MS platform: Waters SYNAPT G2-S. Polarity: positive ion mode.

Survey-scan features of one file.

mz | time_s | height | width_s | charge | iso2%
223.092 | 354 | 4.5e2 | 14 | - | -
114.086 | 354 | 4.5e2 | 9 | - | -
301.077 | 354 | 3.9e2 | 13 | - | -
143.955 | 354 | 2.9e2 | 9 | - | -
138.961 | 354 | 1.3e2 | 7 | - | -
319.139 | 356 | 3.6e2 | 16 | - | -
197.075 | 356 | 2.5e2 | 8 | - | -
190.929 | 356 | 2.1e2 | 7 | - | -
119.080 | 356 | 2.1e2 | 8 | - | -
140.954 | 356 | 1.6e2 | 11 | - | -
261.132 | 357 | 3.8e2 | 12 | - | -
149.018 | 357 | 3.2e2 | 5 | - | -
95.968 | 357 | 2.8e2 | 7 | - | -
179.063 | 357 | 2.4e2 | 5 | - | -
225.109 | 357 | 7.3e2 | 5 | - | -
171.094 | 357 | 5.2e2 | 10 | - | -
174.182 | 357 | 5.1e2 | 12 | - | -
141.979 | 357 | 3.5e2 | 14 | - | -
214.109 | 357 | 2.8e2 | 14 | - | -
215.085 | 357 | 2.6e2 | 8 | - | -
118.019 | 357 | 1.8e2 | 8 | - | -
98.981 | 357 | 1.8e2 | 11 | - | -
137.036 | 358 | 5.5e2 | 8 | - | -
161.007 | 358 | 5.0e2 | 11 | - | -
275.146 | 358 | 2.4e2 | 10 | - | -
197.126 | 358 | 1.8e2 | 18 | - | -
137.959 | 359 | 3.7e2 | 24 | - | -
130.154 | 359 | 3.6e2 | 19 | - | -
179.060 | 359 | 2.5e2 | 18 | - | -
145.030 | 359 | 2.2e2 | 17 | - | -
192.937 | 359 | 2.1e2 | 13 | - | -
379.202 | 360 | 2.8e2 | 15 | - | -
429.250 | 360 | 2.0e2 | 5 | - | -
114.965 | 360 | 1.5e2 | 6 | - | -
236.168 | 361 | 2.8e2 | 17 | - | -
243.119 | 361 | 2.6e2 | 11 | - | -
169.083 | 361 | 2.4e2 | 11 | - | -
130.960 | 361 | 2.3e2 | 13 | - | -
144.976 | 361 | 2.2e2 | 9 | - | -
154.978 | 361 | 1.9e2 | 14 | - | -
136.072 | 361 | 1.6e2 | 10 | - | -
247.093 | 361 | 1.5e2 | 12 | - | -
231.096 | 362 | 3.5e2 | 12 | - | -
109.964 | 362 | 1.8e2 | 15 | - | -
183.098 | 362 | 1.4e2 | 10 | - | -
101.958 | 362 | 1.1e2 | 4 | - | -
161.091 | 363 | 3.5e2 | 5 | - | -
163.034 | 363 | 2.6e2 | 14 | - | -
183.110 | 363 | 2.2e2 | 29 | - | -
104.003 | 364 | 6.6e2 | 16 | - | -
131.925 | 364 | 1.9e2 | 31 | - | -
98.967 | 364 | 1.6e2 | 19 | - | -
214.114 | 365 | 5.4e2 | 6 | - | -
179.065 | 365 | 3.7e2 | 6 | - | -
251.018 | 365 | 3.5e2 | 4 | - | -
259.115 | 365 | 4.8e2 | 15 | - | -
183.107 | 365 | 3.1e2 | 10 | - | -
179.103 | 365 | 2.8e2 | 6 | - | -
107.080 | 366 | 2.4e2 | 8 | - | -
105.027 | 366 | 2.1e2 | 12 | - | -
126.969 | 366 | 2.1e2 | 12 | - | -
140.957 | 366 | 2.0e2 | 16 | - | -
174.180 | 369 | 3.6e2 | 18 | - | -
195.907 | 369 | 3.0e2 | 14 | - | -
130.962 | 369 | 2.3e2 | 6 | - | -
114.960 | 369 | 2.2e2 | 18 | - | -
195.085 | 369 | 1.8e2 | 8 | - | -
140.991 | 369 | 1.7e2 | 24 | - | -
136.926 | 369 | 3.3e2 | 50 | - | -
190.929 | 369 | 2.3e2 | 7 | - | -
211.094 | 369 | 2.1e2 | 8 | - | -
229.104 | 370 | 6.4e2 | 21 | - | -
104.003 | 370 | 5.0e2 | 5 | - | -
219.055 | 370 | 2.8e2 | 7 | - | -
79.048 | 370 | 1.6e2 | 11 | - | -
177.086 | 370 | 1.3e2 | 11 | - | -
177.109 | 373 | 3.4e2 | 9 | - | -
275.081 | 373 | 2.8e2 | 8 | - | -
173.044 | 373 | 2.4e2 | 5 | - | -
142.961 | 373 | 2.1e2 | 13 | - | -
239.087 | 373 | 1.5e2 | 6 | - | -
133.081 | 374 | 5.9e2 | 8 | - | -
373.268 | 374 | 4.0e2 | 8 | - | -
133.060 | 374 | 3.9e2 | 7 | - | -
281.051 | 374 | 2.9e2 | 9 | - | -
130.061 | 374 | 2.2e2 | 12 | - | -
197.073 | 374 | 1.6e2 | 12 | - | -
423.230 | 375 | 4.3e2 | 9 | - | -
409.216 | 375 | 2.5e2 | 6 | - | -
89.053 | 375 | 2.2e2 | 12 | - | -
156.073 | 375 | 2.1e2 | 10 | - | -
165.088 | 375 | 2.0e2 | 13 | - | -
230.889 | 376 | 4.1e2 | 7 | - | -
219.052 | 376 | 3.2e2 | 22 | - | -
97.985 | 376 | 2.3e2 | 18 | - | -
287.082 | 376 | 2.3e2 | 19 | - | -
92.960 | 376 | 1.6e2 | 15 | - | -
309.066 | 376 | 1.4e2 | 9 | - | -
173.076 | 377 | 6.4e2 | 8 | - | -
363.169 | 377 | 3.9e2 | 8 | - | -
121.059 | 377 | 2.9e2 | 8 | - | -
211.092 | 377 | 2.1e2 | 6 | - | -
404.257 | 377 | 2.0e2 | 5 | - | -
209.111 | 377 | 1.5e2 | 6 | - | -
385.154 | 378 | 3.4e2 | 3 | - | -
137.960 | 378 | 2.6e2 | 12 | - | -
144.078 | 378 | 2.5e2 | 10 | - | -
227.125 | 378 | 1.8e2 | 9 | - | -
184.989 | 378 | 1.7e2 | 24 | - | -
241.104 | 378 | 1.7e2 | 9 | - | -
227.088 | 379 | 5.6e2 | 9 | - | -
144.977 | 379 | 2.8e2 | 10 | - | -
273.068 | 379 | 1.8e2 | 13 | - | -
138.966 | 379 | 1.5e2 | 17 | - | -
258.103 | 381 | 2.5e2 | 5 | - | -
257.135 | 381 | 2.0e2 | 13 | - | -
148.070 | 381 | 1.8e2 | 11 | - | -
312.330 | 381 | 1.5e2 | 9 | - | -
193.926 | 381 | 1.4e2 | 8 | - | -
284.297 | 382 | 5.2e2 | 6 | - | -
301.077 | 382 | 2.9e2 | 24 | - | -
172.130 | 382 | 2.3e2 | 10 | - | -
179.100 | 382 | 1.2e2 | 8 | - | -
231.088 | 383 | 3.7e2 | 9 | - | -
268.912 | 383 | 1.9e2 | 11 | - | -
401.243 | 383 | 1.8e2 | 7 | - | -
253.164 | 383 | 1.8e2 | 21 | - | -
136.107 | 383 | 1.7e2 | 23 | - | -
281.102 | 383 | 1.0e2 | 5 | - | -
102.007 | 384 | 7.6e2 | 6 | - | -
259.114 | 384 | 4.6e2 | 6 | - | -
282.907 | 384 | 1.9e2 | 12 | - | -
191.140 | 385 | 5.1e2 | 18 | - | -
209.077 | 385 | 2.7e2 | 19 | - | -
159.093 | 385 | 2.3e2 | 7 | - | -
275.148 | 386 | 5.3e2 | 13 | - | -
118.021 | 386 | 3.2e2 | 8 | - | -
183.097 | 386 | 2.3e2 | 8 | - | -
246.137 | 386 | 1.7e2 | 7 | - | -
177.086 | 386 | 1.5e2 | 13 | - | -
101.945 | 386 | 1.2e2 | 12 | - | -
104.002 | 387 | 7.2e2 | 25 | - | -
192.945 | 387 | 3.2e2 | 15 | - | -
299.079 | 387 | 2.2e2 | 12 | - | -
153.086 | 387 | 2.2e2 | 16 | - | -
127.974 | 387 | 2.1e2 | 25 | - | -
144.076 | 387 | 1.8e2 | 3 | - | -
151.918 | 387 | 1.5e2 | 14 | - | -
191.937 | 387 | 2.9e2 | 12 | - | -
229.077 | 387 | 2.9e2 | 5 | - | -
130.960 | 387 | 2.4e2 | 8 | - | -
181.929 | 387 | 2.1e2 | 11 | - | -
95.967 | 387 | 2.1e2 | 21 | - | -
209.926 | 387 | 2.0e2 | 6 | - | -
179.102 | 387 | 1.7e2 | 5 | - | -
233.076 | 387 | 1.6e2 | 12 | - | -
209.978 | 387 | 1.4e2 | 4 | - | -
135.039 | 387 | 1.3e2 | 10 | - | -
183.109 | 388 | 2.4e2 | 5 | - | -
179.060 | 388 | 2.3e2 | 7 | - | -
319.177 | 388 | 1.3e2 | 8 | - | -
137.958 | 389 | 3.4e2 | 32 | - | -
115.001 | 389 | 1.3e2 | 14 | - | -
173.076 | 390 | 7.8e2 | 19 | - | -
211.092 | 390 | 2.2e2 | 11 | - | -
214.113 | 390 | 2.0e2 | 14 | - | -
130.003 | 390 | 1.4e2 | 8 | - | -
268.910 | 390 | 1.4e2 | 16 | - | -
467.259 | 391 | 4.5e2 | 11 | - | -
218.108 | 391 | 3.8e2 | 9 | - | -
151.071 | 391 | 3.4e2 | 11 | - | -
195.118 | 391 | 2.7e2 | 18 | - | -
252.022 | 391 | 1.5e2 | 9 | - | -
197.076 | 391 | 1.4e2 | 5 | - | -
133.080 | 392 | 4.9e2 | 12 | - | -
445.276 | 392 | 3.2e2 | 11 | - | -
177.108 | 392 | 2.9e2 | 7 | - | -
413.276 | 392 | 1.8e2 | 28 | - | -
174.181 | 395 | 7.7e2 | 22 | - | -
155.066 | 395 | 4.0e2 | 18 | - | -
140.063 | 395 | 3.5e2 | 11 | - | -
111.962 | 395 | 3.1e2 | 32 | - | -
145.030 | 395 | 3.0e2 | 32 | - | -
469.217 | 395 | 1.9e2 | 7 | - | -
453.242 | 395 | 1.7e2 | 7 | - | -
236.163 | 396 | 4.6e2 | 15 | - | -
278.100 | 396 | 3.1e2 | 13 | - | -
190.929 | 396 | 2.4e2 | 21 | - | -
172.128 | 396 | 2.1e2 | 10 | - | -
353.187 | 396 | 1.8e2 | 9 | - | -
181.930 | 396 | 1.8e2 | 12 | - | -
119.080 | 396 | 1.7e2 | 7 | - | -
177.945 | 396 | 1.5e2 | 11 | - | -
251.017 | 397 | 3.2e2 | 25 | - | -
285.241 | 397 | 3.1e2 | 8 | - | -
273.131 | 397 | 2.6e2 | 16 | - | -
214.139 | 397 | 1.4e2 | 7 | - | -
102.948 | 397 | 1.1e2 | 10 | - | -
231.088 | 398 | 5.0e2 | 15 | - | -
159.095 | 398 | 3.2e2 | 7 | - | -
